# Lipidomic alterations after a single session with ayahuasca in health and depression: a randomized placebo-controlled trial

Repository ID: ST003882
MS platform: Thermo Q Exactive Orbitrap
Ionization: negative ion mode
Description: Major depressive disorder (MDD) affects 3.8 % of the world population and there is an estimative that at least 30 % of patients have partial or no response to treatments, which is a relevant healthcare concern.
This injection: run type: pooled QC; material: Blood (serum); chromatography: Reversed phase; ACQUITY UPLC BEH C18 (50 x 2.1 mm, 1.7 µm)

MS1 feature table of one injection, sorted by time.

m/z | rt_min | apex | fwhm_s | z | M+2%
687.309 | 9.52 | 2.6e5 | 27 | - | -
387.203 | 9.52 | 2.2e5 | 33 | - | -
816.575 | 9.52 | 2.1e5 | 12 | - | -
369.301 | 9.52 | 1.9e5 | 27 | - | -
535.386 | 9.52 | 1.7e5 | 13 | - | -
371.208 | 9.52 | 1.5e5 | 17 | - | -
826.598 | 9.52 | 1.5e5 | 4 | - | -
489.269 | 9.52 | 1.2e5 | 10 | - | -
417.250 | 9.52 | 1.2e5 | 6 | - | -
471.291 | 9.53 | 3.0e5 | 4 | - | -
203.030 | 9.53 | 2.7e5 | 17 | - | -
224.993 | 9.53 | 2.4e5 | 39 | - | -
445.243 | 9.53 | 1.4e5 | 13 | - | -
159.103 | 9.53 | 1.3e5 | 11 | - | -
287.114 | 9.53 | 1.3e5 | 7 | - | -
204.026 | 9.53 | 1.2e5 | 4 | - | -
419.228 | 9.53 | 1.2e5 | 10 | - | -
593.317 | 9.55 | 1.6e5 | 13 | - | -
568.353 | 9.55 | 1.5e5 | 4 | - | -
317.197 | 9.55 | 1.3e5 | 14 | - | -
209.067 | 9.55 | 1.3e5 | 7 | - | -
141.023 | 9.56 | 2.8e5 | 15 | - | -
301.078 | 9.56 | 1.2e5 | 4 | - | -
225.113 | 9.56 | 1.1e5 | 10 | - | -
163.040 | 9.56 | 1.1e5 | 7 | - | -
411.348 | 9.57 | 1.3e5 | 9 | - | -
442.980 | 9.60 | 1.7e5 | 12 | - | -
194.989 | 9.60 | 1.4e5 | 8 | - | -
267.233 | 9.60 | 1.4e5 | 6 | - | -
363.202 | 9.60 | 1.3e5 | 8 | - | -
126.905 | 9.61 | 1.9e5 | 43 | - | -
301.165 | 9.61 | 1.6e5 | 4 | - | -
465.575 | 9.61 | 1.4e5 | 22 | - | -
579.535 | 9.61 | 1.4e5 | 8 | - | -
229.144 | 9.61 | 1.3e5 | 4 | - | -
173.118 | 9.61 | 1.3e5 | 4 | - | -
375.202 | 9.61 | 1.1e5 | 6 | - | -
275.026 | 9.61 | 1.1e5 | 18 | - | -
285.134 | 9.62 | 1.0e5 | 3 | - | -
196.994 | 9.63 | 2.0e5 | 42 | - | -
845.610 | 9.63 | 1.7e5 | 10 | - | -
285.271 | 9.63 | 1.6e5 | 7 | - | -
259.155 | 9.63 | 1.6e5 | 36 | - | -
345.192 | 9.63 | 1.3e5 | 11 | - | -
429.213 | 9.63 | 9.1e4 | 4 | - | -
471.292 | 9.64 | 2.3e5 | 7 | - | -
389.182 | 9.64 | 2.1e5 | 19 | - | -
354.014 | 9.64 | 2.0e5 | 37 | - | -
227.129 | 9.64 | 1.4e5 | 13 | - | -
532.982 | 9.64 | 1.4e5 | 18 | - | -
294.179 | 9.64 | 1.4e5 | 4 | - | -
677.289 | 9.64 | 1.0e5 | 5 | - | -
228.045 | 9.66 | 2.3e5 | 13 | - | -
123.902 | 9.66 | 1.9e5 | 36 | - | -
568.354 | 9.66 | 1.8e5 | 15 | - | -
176.981 | 9.66 | 1.8e5 | 6 | - | -
361.012 | 9.66 | 1.6e5 | 10 | - | -
173.082 | 9.66 | 1.5e5 | 30 | - | -
393.268 | 9.66 | 1.4e5 | 11 | - | -
122.033 | 9.66 | 1.2e5 | 21 | - | -
417.250 | 9.66 | 1.1e5 | 6 | - | -
407.265 | 9.67 | 1.3e5 | 10 | - | -
201.031 | 9.67 | 1.1e5 | 8 | - | -
202.029 | 9.68 | 3.9e5 | 11 | - | -
141.011 | 9.68 | 2.5e5 | 13 | - | -
492.247 | 9.68 | 1.4e5 | 7 | - | -
139.023 | 9.68 | 9.8e4 | 6 | - | -
666.318 | 9.69 | 1.7e5 | 9 | - | -
551.363 | 9.69 | 1.2e5 | 8 | - | -
515.282 | 9.69 | 1.2e5 | 6 | - | -
231.087 | 9.69 | 1.2e5 | 11 | - | -
287.150 | 9.70 | 1.5e5 | 9 | - | -
225.113 | 9.70 | 1.4e5 | 6 | - | -
285.207 | 9.70 | 1.3e5 | 11 | - | -
387.330 | 9.70 | 1.2e5 | 4 | - | -
360.017 | 9.71 | 2.2e5 | 75 | - | -
356.965 | 9.71 | 1.6e5 | 9 | - | -
216.004 | 9.71 | 1.3e5 | 17 | - | -
187.134 | 9.71 | 1.2e5 | 6 | - | -
217.014 | 9.73 | 3.8e5 | 13 | - | -
285.271 | 9.73 | 1.7e5 | 4 | - | -
234.976 | 9.73 | 1.4e5 | 11 | - | -
241.181 | 9.73 | 1.3e5 | 15 | - | -
314.915 | 9.73 | 1.0e5 | 14 | - | -
216.992 | 9.74 | 4.6e5 | 84 | - | -
357.192 | 9.74 | 1.5e5 | 15 | - | -
331.176 | 9.74 | 1.5e5 | 16 | - | -
249.150 | 9.74 | 1.1e5 | 6 | - | -
209.934 | 9.74 | 1.1e5 | 9 | - | -
510.918 | 9.74 | 1.0e5 | 6 | - | -
150.002 | 9.75 | 2.6e5 | 92 | - | -
475.254 | 9.75 | 1.6e5 | 19 | - | -
158.989 | 9.75 | 1.2e5 | 7 | - | -
301.078 | 9.75 | 1.2e5 | 9 | - | -
298.247 | 9.75 | 9.4e4 | 9 | - | -
141.011 | 9.76 | 2.8e5 | 16 | - | -
204.026 | 9.76 | 1.4e5 | 10 | - | -
531.284 | 9.76 | 1.4e5 | 7 | - | -
229.108 | 9.77 | 1.4e5 | 12 | - | -
723.286 | 9.77 | 1.1e5 | 6 | - | -
327.145 | 9.77 | 8.8e4 | 5 | - | -
135.045 | 9.79 | 2.3e5 | 46 | - | -
465.335 | 9.79 | 1.8e5 | 4 | - | -
252.979 | 9.79 | 1.6e5 | 21 | - | -
431.030 | 9.79 | 1.4e5 | 5 | - | -
239.095 | 9.79 | 9.2e4 | 8 | - | -
345.155 | 9.80 | 1.6e5 | 25 | - | -
588.306 | 9.80 | 1.1e5 | 13 | - | -
209.969 | 9.81 | 2.4e5 | 77 | - | -
180.067 | 9.81 | 1.7e5 | 47 | - | -
512.328 | 9.81 | 1.6e5 | 9 | - | -
156.998 | 9.81 | 1.6e5 | 14 | - | -
445.257 | 9.81 | 1.4e5 | 8 | - | -
131.071 | 9.81 | 1.1e5 | 5 | - | -
178.095 | 9.81 | 1.0e5 | 4 | - | -
239.129 | 9.82 | 1.8e5 | 46 | - | -
574.965 | 9.82 | 1.2e5 | 6 | - | -
269.013 | 9.82 | 1.2e5 | 4 | - | -
217.014 | 9.83 | 3.9e5 | 8 | - | -
476.985 | 9.83 | 2.1e5 | 47 | - | -
403.197 | 9.83 | 1.9e5 | 19 | - | -
313.238 | 9.83 | 1.5e5 | 10 | - | -
471.292 | 9.83 | 1.4e5 | 10 | - | -
149.009 | 9.83 | 9.5e4 | 6 | - | -
623.562 | 9.85 | 1.5e5 | 8 | - | -
118.918 | 9.86 | 1.7e5 | 9 | - | -
275.150 | 9.86 | 1.3e5 | 8 | - | -
389.218 | 9.86 | 1.2e5 | 6 | - | -
346.879 | 9.86 | 1.1e5 | 8 | - | -
630.342 | 9.87 | 2.0e5 | 6 | - | -
457.281 | 9.87 | 1.3e5 | 4 | - | -
116.921 | 9.87 | 1.2e5 | 6 | - | -
276.943 | 9.87 | 1.2e5 | 4 | - | -
282.971 | 9.87 | 1.0e5 | 5 | - | -
353.342 | 9.88 | 2.8e5 | 31 | - | -
204.026 | 9.88 | 1.9e5 | 6 | - | -
387.330 | 9.88 | 1.4e5 | 5 | - | -
276.931 | 9.88 | 1.3e5 | 11 | - | -
209.067 | 9.88 | 1.2e5 | 9 | - | -
390.914 | 9.89 | 1.8e5 | 33 | - | -
216.989 | 9.89 | 1.6e5 | 4 | - | -
280.974 | 9.91 | 2.2e5 | 20 | - | -
371.171 | 9.91 | 1.5e5 | 15 | - | -
173.118 | 9.91 | 1.5e5 | 14 | - | -
619.567 | 9.92 | 1.7e5 | 14 | - | -
467.286 | 9.93 | 2.6e5 | 21 | - | -
300.263 | 9.94 | 2.5e5 | 42 | - | -
375.203 | 9.94 | 2.0e5 | 9 | - | -
369.301 | 9.94 | 2.0e5 | 9 | - | -
301.129 | 9.94 | 1.7e5 | 12 | - | -
391.306 | 9.94 | 1.5e5 | 6 | - | -
137.027 | 9.95 | 5.1e5 | 6 | - | -
313.931 | 9.95 | 3.2e5 | 73 | - | -
217.013 | 9.95 | 3.1e5 | 4 | - | -
563.284 | 9.95 | 2.3e5 | 16 | - | -
243.160 | 9.95 | 1.9e5 | 37 | - | -
475.255 | 9.95 | 1.4e5 | 9 | - | -
361.012 | 9.95 | 1.4e5 | 8 | - | -
562.289 | 9.97 | 2.2e5 | 24 | - | -
605.479 | 9.97 | 1.6e5 | 6 | - | -
584.383 | 9.97 | 1.4e5 | 6 | - | -
465.280 | 9.98 | 4.6e5 | 7 | - | -
681.302 | 9.98 | 2.8e5 | 10 | - | -
259.119 | 9.98 | 2.0e5 | 65 | - | -
558.302 | 9.98 | 2.0e5 | 13 | - | -
157.050 | 9.98 | 1.6e5 | 25 | - | -
315.927 | 9.98 | 1.6e5 | 16 | - | -
531.284 | 9.98 | 1.5e5 | 4 | - | -
604.252 | 9.98 | 1.1e5 | 7 | - | -
607.571 | 9.98 | 1.1e5 | 4 | - | -
268.901 | 9.99 | 2.0e5 | 17 | - | -
186.114 | 9.99 | 1.7e5 | 8 | - | -
358.946 | 9.99 | 1.6e5 | 7 | - | -
409.405 | 10.00 | 3.6e5 | 32 | - | -
141.022 | 10.00 | 2.9e5 | 16 | - | -
264.161 | 10.00 | 2.7e5 | 24 | - | -
698.329 | 10.00 | 2.4e5 | 19 | - | -
431.030 | 10.00 | 2.3e5 | 17 | - | -
213.015 | 10.00 | 2.1e5 | 6 | - | -
777.617 | 10.00 | 1.8e5 | 4 | - | -
217.090 | 10.00 | 1.6e5 | 8 | - | -
407.187 | 10.00 | 1.5e5 | 5 | - | -
575.343 | 10.00 | 1.3e5 | 8 | - | -
867.594 | 10.00 | 1.2e5 | 7 | - | -
137.027 | 10.02 | 4.5e5 | 4 | - | -
653.583 | 10.02 | 3.5e5 | 9 | - | -
364.889 | 10.02 | 1.7e5 | 22 | - | -
923.583 | 10.02 | 1.5e5 | 5 | - | -
327.145 | 10.02 | 1.4e5 | 10 | - | -
487.290 | 10.02 | 1.3e5 | 7 | - | -
255.124 | 10.02 | 1.3e5 | 10 | - | -
173.045 | 10.03 | 1.6e5 | 6 | - | -
227.165 | 10.04 | 2.1e5 | 41 | - | -
279.039 | 10.04 | 2.0e5 | 46 | - | -
227.129 | 10.04 | 1.7e5 | 5 | - | -
866.591 | 10.05 | 2.1e5 | 9 | - | -
445.243 | 10.05 | 1.9e5 | 18 | - | -
333.156 | 10.05 | 1.5e5 | 4 | - | -
509.316 | 10.05 | 1.4e5 | 8 | - | -
182.989 | 10.05 | 1.2e5 | 6 | - | -
